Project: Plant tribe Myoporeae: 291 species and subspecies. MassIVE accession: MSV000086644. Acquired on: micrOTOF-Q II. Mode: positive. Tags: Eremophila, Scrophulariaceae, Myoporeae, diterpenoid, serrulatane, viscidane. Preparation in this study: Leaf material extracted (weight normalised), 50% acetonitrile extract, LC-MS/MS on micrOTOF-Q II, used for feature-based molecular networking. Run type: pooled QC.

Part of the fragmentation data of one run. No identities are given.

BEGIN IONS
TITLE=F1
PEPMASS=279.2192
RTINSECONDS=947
81.070 100
67.054 93
95.086 75
109.101 35
107.085 22
93.070 15
105.069 15
79.054 14
123.120 13
137.133 10
END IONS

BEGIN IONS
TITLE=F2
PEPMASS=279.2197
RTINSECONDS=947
67.054 100
81.069 92
95.084 84
109.100 28
79.052 19
93.070 19
123.116 13
107.085 13
135.116 12
69.069 9
END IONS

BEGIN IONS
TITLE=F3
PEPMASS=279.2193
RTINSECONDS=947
81.068 100
95.085 78
67.055 73
109.103 20
123.113 10
79.054 9
93.071 8
107.084 7
135.118 7
69.072 6
END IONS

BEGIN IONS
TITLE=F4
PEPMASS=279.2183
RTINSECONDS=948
67.054 100
81.070 93
95.085 78
109.100 29
79.052 24
107.084 10
93.073 9
121.101 8
123.115 8
69.069 7
END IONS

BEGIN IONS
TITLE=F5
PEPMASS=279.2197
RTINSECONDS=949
81.069 100
67.054 79
95.085 43
93.068 18
109.102 18
79.052 17
121.100 10
82.081 9
149.131 7
107.084 7
END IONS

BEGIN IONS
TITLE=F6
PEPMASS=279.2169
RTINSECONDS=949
81.069 100
95.085 71
67.055 66
93.069 20
135.114 17
109.104 16
123.117 14
69.068 9
93.107 7
107.084 7
END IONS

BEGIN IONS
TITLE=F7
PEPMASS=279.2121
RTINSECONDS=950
81.069 100
95.085 79
67.054 44
109.099 30
93.072 10
82.070 10
79.053 9
123.119 7
119.085 7
96.092 7
END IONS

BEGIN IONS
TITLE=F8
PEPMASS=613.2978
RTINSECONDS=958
131.048 100
311.093 36
285.222 30
257.223 23
163.042 20
293.074 15
132.052 10
161.136 10
258.235 10
201.162 9
END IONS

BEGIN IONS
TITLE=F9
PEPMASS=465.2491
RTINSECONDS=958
163.038 100
135.043 15
285.214 12
159.117 8
164.042 8
134.046 6
107.048 6
257.229 6
285.058 5
157.090 5
END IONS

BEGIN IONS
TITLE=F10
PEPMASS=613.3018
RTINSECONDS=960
131.049 100
163.039 38
285.227 27
257.227 23
201.160 11
286.257 10
132.050 10
311.093 10
161.133 10
187.148 9
END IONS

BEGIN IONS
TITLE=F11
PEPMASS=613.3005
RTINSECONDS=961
131.048 100
257.226 44
285.222 42
311.091 33
163.037 33
135.043 19
145.102 11
447.276 10
258.227 9
267.202 9
END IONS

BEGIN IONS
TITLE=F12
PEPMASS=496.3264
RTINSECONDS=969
184.073 100
104.107 61
478.318 10
86.092 9
479.321 8
185.076 7
175.120 5
END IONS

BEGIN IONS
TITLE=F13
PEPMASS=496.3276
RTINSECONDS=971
184.073 100
104.106 76
496.333 39
478.343 6
203.197 6
185.071 6
236.131 5
236.187 5
314.327 4
END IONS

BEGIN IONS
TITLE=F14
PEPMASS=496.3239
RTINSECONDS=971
184.074 100
104.107 76
185.083 15
433.673 6
478.320 5
199.037 5
END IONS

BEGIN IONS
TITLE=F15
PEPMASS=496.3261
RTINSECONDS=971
184.072 100
104.106 50
86.099 8
185.077 6
479.329 6
478.327 5
185.110 5
105.110 4
477.381 4
211.150 4
END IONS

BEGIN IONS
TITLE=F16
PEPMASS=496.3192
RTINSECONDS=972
184.073 100
104.106 78
478.329 10
478.408 6
313.270 6
86.096 5
185.075 5
289.875 5
END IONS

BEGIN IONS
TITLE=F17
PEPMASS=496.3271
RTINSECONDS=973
184.073 100
104.107 73
105.112 9
313.268 8
86.097 7
479.335 7
124.999 6
269.288 6
401.329 5
END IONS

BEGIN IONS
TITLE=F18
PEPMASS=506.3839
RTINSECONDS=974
300.190 100
END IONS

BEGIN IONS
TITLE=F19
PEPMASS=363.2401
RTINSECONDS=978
81.070 100
95.085 84
107.085 53
93.070 48
109.065 44
137.095 40
121.102 40
135.117 35
123.117 34
119.087 30
END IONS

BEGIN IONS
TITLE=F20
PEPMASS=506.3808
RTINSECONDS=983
233.201 100
133.102 98
255.085 96
END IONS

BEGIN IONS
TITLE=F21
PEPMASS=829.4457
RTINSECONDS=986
303.232 100
304.237 32
285.221 17
267.214 11
405.226 11
301.214 8
829.441 8
135.124 7
177.167 6
149.123 6
END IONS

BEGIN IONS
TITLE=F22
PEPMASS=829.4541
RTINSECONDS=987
303.230 100
304.237 22
301.216 15
285.218 12
491.232 9
302.220 6
491.284 6
305.246 6
406.224 6
267.209 6
END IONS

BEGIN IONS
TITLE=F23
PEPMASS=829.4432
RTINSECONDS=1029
303.230 100
301.214 79
304.227 30
302.215 24
405.223 15
283.202 14
285.219 12
135.116 11
95.085 10
725.463 10
END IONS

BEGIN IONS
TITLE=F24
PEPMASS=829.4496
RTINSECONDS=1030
301.214 100
303.232 98
304.232 30
283.207 19
302.217 14
405.224 11
285.221 9
387.220 8
267.206 8
407.248 7
END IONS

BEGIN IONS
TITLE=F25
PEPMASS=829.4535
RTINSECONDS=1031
303.229 100
301.214 75
304.238 14
302.217 13
491.228 13
283.203 11
285.217 11
387.210 9
267.212 8
405.228 8
END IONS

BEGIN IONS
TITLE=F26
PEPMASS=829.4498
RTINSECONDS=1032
303.230 100
301.214 63
304.233 29
283.204 12
302.221 10
285.221 10
405.221 8
388.216 8
491.227 7
387.233 7
END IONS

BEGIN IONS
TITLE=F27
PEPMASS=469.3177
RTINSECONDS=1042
423.322 100
189.161 33
217.159 32
235.173 31
424.327 28
233.161 22
207.175 16
231.177 14
271.210 13
161.133 13
END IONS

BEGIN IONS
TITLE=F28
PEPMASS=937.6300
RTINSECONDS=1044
469.332 100
470.332 25
471.329 10
END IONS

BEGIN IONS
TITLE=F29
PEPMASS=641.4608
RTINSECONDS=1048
303.230 100
257.226 94
179.107 45
285.222 40
193.121 34
304.235 25
219.137 23
258.231 21
247.169 20
233.153 16
END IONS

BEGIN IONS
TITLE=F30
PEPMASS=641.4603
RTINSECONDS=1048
257.225 100
303.231 96
179.107 50
285.221 42
193.123 37
247.170 26
219.137 26
304.234 20
258.230 19
201.164 15
END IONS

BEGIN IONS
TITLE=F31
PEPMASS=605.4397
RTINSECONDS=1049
257.227 100
303.231 69
179.106 44
285.224 41
193.122 40
201.164 32
247.172 23
258.229 22
219.137 20
304.237 16
END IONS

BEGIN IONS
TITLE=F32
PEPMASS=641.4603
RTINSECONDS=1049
257.226 100
303.232 97
179.106 49
285.221 43
193.123 31
247.169 24
219.137 21
304.234 21
258.230 20
201.163 14
END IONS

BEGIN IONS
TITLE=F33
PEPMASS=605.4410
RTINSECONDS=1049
257.227 100
303.234 85
285.222 74
201.161 40
179.108 38
193.122 33
247.172 32
258.229 32
95.085 23
191.103 23
END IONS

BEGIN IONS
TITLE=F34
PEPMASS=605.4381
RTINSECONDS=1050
257.227 100
303.232 69
285.220 48
179.104 43
193.123 42
247.169 32
201.164 27
219.141 21
258.233 18
304.227 16
END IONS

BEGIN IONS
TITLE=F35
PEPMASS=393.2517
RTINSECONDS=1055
95.086 100
81.070 87
109.102 81
107.085 73
121.101 72
135.115 63
123.118 49
93.069 48
133.100 48
149.134 46
END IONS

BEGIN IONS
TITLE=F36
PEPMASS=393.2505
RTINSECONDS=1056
95.085 100
81.069 69
107.085 61
109.101 60
121.101 51
123.117 49
149.131 44
163.148 40
135.118 40
93.070 40
END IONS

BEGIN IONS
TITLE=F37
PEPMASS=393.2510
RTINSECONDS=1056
95.085 100
81.070 92
109.101 89
121.102 80
107.086 65
135.117 57
123.117 56
93.070 54
149.132 48
119.086 45
END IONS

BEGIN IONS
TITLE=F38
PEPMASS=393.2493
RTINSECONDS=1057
95.085 100
121.101 91
81.069 88
107.085 75
109.101 65
135.117 64
147.115 56
123.116 53
149.132 52
93.070 50
END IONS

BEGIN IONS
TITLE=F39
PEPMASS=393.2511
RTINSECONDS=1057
95.085 100
81.069 73
121.101 69
109.100 64
107.087 56
149.132 49
93.070 47
147.116 43
123.117 43
119.085 40
END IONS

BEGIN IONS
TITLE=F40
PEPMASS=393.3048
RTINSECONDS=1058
95.086 100
81.070 86
107.085 82
109.102 75
121.102 71
123.117 60
135.116 59
149.132 57
133.102 47
147.117 44
END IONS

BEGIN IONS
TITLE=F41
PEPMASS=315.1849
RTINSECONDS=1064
109.100 100
67.053 19
110.104 12
81.070 10
207.100 9
231.111 6
226.129 5
205.109 5
END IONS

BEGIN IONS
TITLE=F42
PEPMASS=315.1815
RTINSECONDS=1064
109.100 100
67.054 18
207.101 11
231.107 10
110.104 8
81.069 8
189.092 6
188.143 4
184.104 4
205.077 4
END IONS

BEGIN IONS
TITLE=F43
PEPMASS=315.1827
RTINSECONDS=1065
109.100 100
207.096 20
67.056 12
231.098 9
81.069 8
189.095 8
END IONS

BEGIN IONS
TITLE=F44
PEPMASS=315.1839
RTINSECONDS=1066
109.101 100
207.100 17
67.054 14
110.108 10
231.098 6
208.113 5
189.104 5
END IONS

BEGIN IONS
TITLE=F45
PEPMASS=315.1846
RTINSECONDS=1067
109.101 100
207.100 31
67.054 25
110.102 11
107.085 6
213.136 6
93.087 6
189.092 6
245.104 5
190.083 5
END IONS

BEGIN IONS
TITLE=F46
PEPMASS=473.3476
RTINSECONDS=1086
427.357 100
247.164 27
189.165 24
428.357 23
203.176 22
207.179 18
437.339 16
147.115 15
135.115 13
175.145 12
END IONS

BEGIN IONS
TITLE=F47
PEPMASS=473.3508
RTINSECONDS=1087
427.356 100
207.171 22
437.338 22
203.183 19
428.366 17
187.141 13
135.117 12
215.176 12
189.165 11
191.178 11
END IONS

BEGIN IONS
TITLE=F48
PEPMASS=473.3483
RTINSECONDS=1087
427.357 100
428.359 31
207.174 26
189.161 23
437.341 22
175.145 17
201.162 15
203.186 10
303.245 9
429.387 9
END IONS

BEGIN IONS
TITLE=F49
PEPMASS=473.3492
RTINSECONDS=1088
427.357 100
428.365 30
207.172 27
189.163 18
437.365 14
175.148 12
247.164 11
203.179 10
341.253 9
135.116 9
END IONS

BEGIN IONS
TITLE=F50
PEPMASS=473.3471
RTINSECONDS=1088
427.360 100
428.359 37
189.161 21
437.351 20
207.179 18
201.162 18
247.167 17
203.184 14
473.348 12
149.129 11
END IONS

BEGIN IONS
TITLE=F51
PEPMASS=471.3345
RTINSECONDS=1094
235.169 100
236.168 17
191.178 11
453.324 9
427.373 8
175.145 8
217.155 8
454.338 6
215.152 5
67.064 5
END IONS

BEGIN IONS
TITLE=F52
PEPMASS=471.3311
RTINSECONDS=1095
235.169 100
191.177 16
236.171 16
217.154 10
189.165 9
175.149 7
123.117 6
427.350 5
425.345 5
163.148 5
END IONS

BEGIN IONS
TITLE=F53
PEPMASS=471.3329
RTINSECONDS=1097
235.168 100
236.171 16
191.179 11
217.158 8
425.337 5
189.163 5
END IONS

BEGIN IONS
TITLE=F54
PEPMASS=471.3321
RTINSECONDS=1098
235.169 100
236.173 17
191.179 10
425.339 9
217.157 6
189.163 5
175.149 4
END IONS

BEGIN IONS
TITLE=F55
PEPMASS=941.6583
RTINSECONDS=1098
471.347 100
453.335 74
235.171 34
472.348 29
454.339 24
435.328 22
425.350 15
177.167 12
407.321 11
251.167 9
END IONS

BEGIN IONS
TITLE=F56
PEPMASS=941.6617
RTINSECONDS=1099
471.348 100
453.334 90
235.168 52
454.336 29
472.353 23
435.324 22
425.339 21
177.165 16
251.156 13
407.336 12
END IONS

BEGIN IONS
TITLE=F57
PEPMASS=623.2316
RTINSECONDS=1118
605.245 100
606.238 40
606.321 28
545.234 23
607.225 22
605.378 19
573.231 18
258.254 18
499.198 16
535.242 15
END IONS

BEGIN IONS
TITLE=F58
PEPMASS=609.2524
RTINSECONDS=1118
449.343 100
301.240 92
405.190 89
END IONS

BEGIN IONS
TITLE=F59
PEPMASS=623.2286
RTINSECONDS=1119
605.245 100
545.202 30
606.243 20
605.361 15
603.440 12
531.353 11
257.218 9
573.235 9
225.164 9
END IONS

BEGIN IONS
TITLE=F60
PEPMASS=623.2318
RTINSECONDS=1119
605.229 100
606.247 56
563.186 17
564.763 12
545.224 11
573.211 11
596.299 10
139.123 9
255.210 9
97.106 9
END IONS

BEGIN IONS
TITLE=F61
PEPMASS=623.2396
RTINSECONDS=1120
623.246 100
605.232 28
606.235 20
545.221 11
606.300 9
335.169 4
607.242 4
547.220 4
301.210 4
573.225 4
END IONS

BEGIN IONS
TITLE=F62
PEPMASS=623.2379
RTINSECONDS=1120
605.227 100
606.244 52
545.217 24
606.331 17
267.208 16
201.155 13
547.211 13
233.155 12
274.180 12
568.620 12
END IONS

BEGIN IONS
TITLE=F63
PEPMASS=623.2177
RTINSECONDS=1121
605.237 100
606.257 59
545.204 23
545.249 21
607.238 16
472.192 15
297.252 15
489.222 14
227.182 14
303.237 13
END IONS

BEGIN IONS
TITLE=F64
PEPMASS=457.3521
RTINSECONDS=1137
191.179 100
203.180 71
249.190 44
95.086 21
250.179 20
163.149 19
121.099 18
204.184 15
235.174 15
439.354 15
END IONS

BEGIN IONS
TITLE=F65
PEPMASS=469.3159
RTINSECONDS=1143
233.154 100
207.175 30
234.157 18
423.320 17
205.159 9
235.166 9
425.344 8
189.176 8
424.332 7
187.147 7
END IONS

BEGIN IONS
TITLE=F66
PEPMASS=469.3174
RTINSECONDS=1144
233.152 100
207.176 27
234.157 17
205.158 14
189.165 11
423.325 11
175.152 9
235.166 8
208.178 8
187.149 6
END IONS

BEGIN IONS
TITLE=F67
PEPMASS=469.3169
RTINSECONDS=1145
233.153 100
207.176 22
189.162 11
234.157 11
205.159 10
423.336 10
235.174 6
175.147 5
177.165 5
208.176 5
END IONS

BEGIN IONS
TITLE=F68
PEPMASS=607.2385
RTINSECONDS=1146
547.235 100
209.169 59
301.281 45
579.225 44
END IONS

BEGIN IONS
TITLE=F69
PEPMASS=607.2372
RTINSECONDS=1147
579.269 100
547.245 82
580.284 65
481.569 58
285.109 50
548.295 50
520.272 48
END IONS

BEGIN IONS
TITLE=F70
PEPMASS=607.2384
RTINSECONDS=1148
547.218 100
548.250 83
579.243 69
579.365 63
567.438 59
287.233 55
519.214 55
END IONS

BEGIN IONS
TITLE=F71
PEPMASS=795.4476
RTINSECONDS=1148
303.231 100
371.221 32
304.233 24
267.204 16
673.458 13
285.219 12
475.242 12
286.243 7
173.138 6
372.220 6
END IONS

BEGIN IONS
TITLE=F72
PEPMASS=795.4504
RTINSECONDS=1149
303.234 100
371.221 24
304.237 23
285.222 15
475.227 13
673.452 9
321.239 9
372.222 8
267.220 8
674.653 7
END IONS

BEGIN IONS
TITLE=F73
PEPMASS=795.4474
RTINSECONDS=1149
303.231 100
371.221 29
304.236 27
285.221 14
267.208 13
321.247 11
673.444 9
353.216 7
372.225 7
475.230 6
END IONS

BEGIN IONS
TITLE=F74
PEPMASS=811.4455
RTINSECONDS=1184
303.232 100
304.235 31
285.219 20
509.237 9
229.177 9
267.209 8
305.241 8
95.081 6
286.224 6
161.144 6
END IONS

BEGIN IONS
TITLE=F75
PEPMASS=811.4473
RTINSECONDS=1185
303.230 100
304.232 29
285.221 14
267.206 8
227.197 5
81.066 5
163.128 5
509.250 5
149.101 5
233.167 4
END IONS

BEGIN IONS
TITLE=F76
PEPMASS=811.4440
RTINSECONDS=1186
303.231 100
304.234 33
285.226 16
109.064 6
286.224 5
275.233 5
304.286 5
510.236 5
267.206 5
175.139 4
END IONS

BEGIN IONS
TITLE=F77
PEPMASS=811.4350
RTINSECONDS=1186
303.230 100
304.236 31
285.221 15
509.258 8
268.217 5
405.229 5
147.118 5
219.134 4
END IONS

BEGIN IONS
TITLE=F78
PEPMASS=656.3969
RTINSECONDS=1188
303.231 100
233.154 79
407.240 30
215.143 26
187.147 20
285.217 19
603.448 17
304.233 17
147.114 14
257.229 12
END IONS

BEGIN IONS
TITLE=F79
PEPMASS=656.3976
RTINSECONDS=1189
303.231 100
233.154 99
407.242 42
304.232 32
285.227 20
135.119 17
189.166 17
215.140 17
234.159 15
81.070 15
END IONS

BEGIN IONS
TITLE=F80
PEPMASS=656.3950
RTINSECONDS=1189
303.230 100
233.155 76
215.140 30
304.236 28
407.250 24
285.221 15
408.244 12
109.100 10
81.068 9
216.143 9
END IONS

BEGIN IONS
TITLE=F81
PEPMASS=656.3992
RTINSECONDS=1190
303.231 100
233.152 83
407.237 28
304.233 20
285.223 17
215.142 16
234.154 16
133.101 16
189.164 11
109.099 9
END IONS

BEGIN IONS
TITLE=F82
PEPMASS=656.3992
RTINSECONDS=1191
303.230 100
233.154 75
407.242 32
304.233 19
285.219 18
215.141 18
187.152 15
234.154 13
177.091 11
191.107 10
END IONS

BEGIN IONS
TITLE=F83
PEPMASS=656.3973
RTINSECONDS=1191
303.229 100
233.154 81
215.141 34
304.232 29
285.216 24
407.245 22
267.212 20
234.156 19
408.244 18
189.164 14
END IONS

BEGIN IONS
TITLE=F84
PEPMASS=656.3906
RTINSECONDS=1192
303.229 100
233.154 62
215.142 26
407.250 24
285.222 21
304.236 16
408.237 14
234.153 11
95.084 10
286.239 8
END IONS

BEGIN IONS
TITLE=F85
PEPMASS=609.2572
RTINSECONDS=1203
591.249 100
591.405 80
303.106 61
591.347 50
END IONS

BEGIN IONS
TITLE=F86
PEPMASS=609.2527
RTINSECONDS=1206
591.259 100
592.262 26
559.279 22
559.224 21
550.249 16
257.230 15
577.262 14
575.337 14
261.247 13
549.253 13
END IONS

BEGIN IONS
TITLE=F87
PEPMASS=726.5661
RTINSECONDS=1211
303.230 100
304.229 39
301.211 33
81.064 19
283.213 13
240.190 11
264.155 11
285.214 11
305.233 11
END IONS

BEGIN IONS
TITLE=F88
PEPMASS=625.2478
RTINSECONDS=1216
538.268 100
460.230 80
607.241 79
135.126 71
83.086 64
255.208 64
539.275 61
521.259 57
581.292 56
301.219 54
END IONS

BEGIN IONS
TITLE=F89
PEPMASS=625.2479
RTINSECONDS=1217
565.235 100
538.260 84
566.229 56
607.251 54
608.340 42
219.167 40
271.181 39
184.199 38
581.265 37
581.325 36
END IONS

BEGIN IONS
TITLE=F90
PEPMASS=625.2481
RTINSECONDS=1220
538.261 100
565.240 75
608.258 62
607.255 58
303.235 51
581.267 43
566.245 41
203.174 33
582.304 32
107.084 30
END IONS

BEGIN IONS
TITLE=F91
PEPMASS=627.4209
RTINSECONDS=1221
625.260 100
303.228 82
289.174 31
566.241 22
285.224 21
221.117 18
109.103 15
121.100 15
286.221 15
273.221 15
END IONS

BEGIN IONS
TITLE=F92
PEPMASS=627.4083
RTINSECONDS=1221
625.263 100
303.231 52
221.121 25
625.389 19
289.178 15
271.166 14
105.067 11
304.238 10
538.265 10
307.196 10
END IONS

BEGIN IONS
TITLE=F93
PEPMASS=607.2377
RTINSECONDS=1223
602.921 100
151.123 92
303.220 80
END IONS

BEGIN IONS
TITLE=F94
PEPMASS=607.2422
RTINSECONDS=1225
149.153 100
191.177 73
136.123 64
END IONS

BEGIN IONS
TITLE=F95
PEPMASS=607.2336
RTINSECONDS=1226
547.231 100
287.266 88
549.330 85
272.189 74
135.129 63
END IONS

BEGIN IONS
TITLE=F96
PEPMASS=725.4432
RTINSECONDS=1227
303.232 100
301.215 26
304.237 17
285.223 12
267.209 11
267.245 8
71.047 8
131.082 6
275.264 6
563.275 6
END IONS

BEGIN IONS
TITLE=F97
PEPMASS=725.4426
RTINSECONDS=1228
303.233 100
301.214 29
304.235 26
285.219 15
267.214 11
283.208 8
241.179 7
135.120 6
302.217 6
81.069 5
END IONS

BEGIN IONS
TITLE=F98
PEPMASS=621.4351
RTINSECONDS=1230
603.442 100
273.222 44
604.436 39
285.221 34
257.221 33
301.215 27
603.557 23
145.099 17
286.226 16
605.466 15
END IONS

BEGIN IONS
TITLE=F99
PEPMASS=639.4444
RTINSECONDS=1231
603.436 100
273.222 44
604.443 43
255.211 34
301.218 32
285.217 29
257.228 21
145.100 17
187.147 16
585.417 14
END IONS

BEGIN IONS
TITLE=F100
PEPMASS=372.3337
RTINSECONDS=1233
62.060 100
354.334 55
88.039 43
355.336 26
337.308 21
336.317 19
83.086 18
97.100 15
70.028 15
69.069 14
END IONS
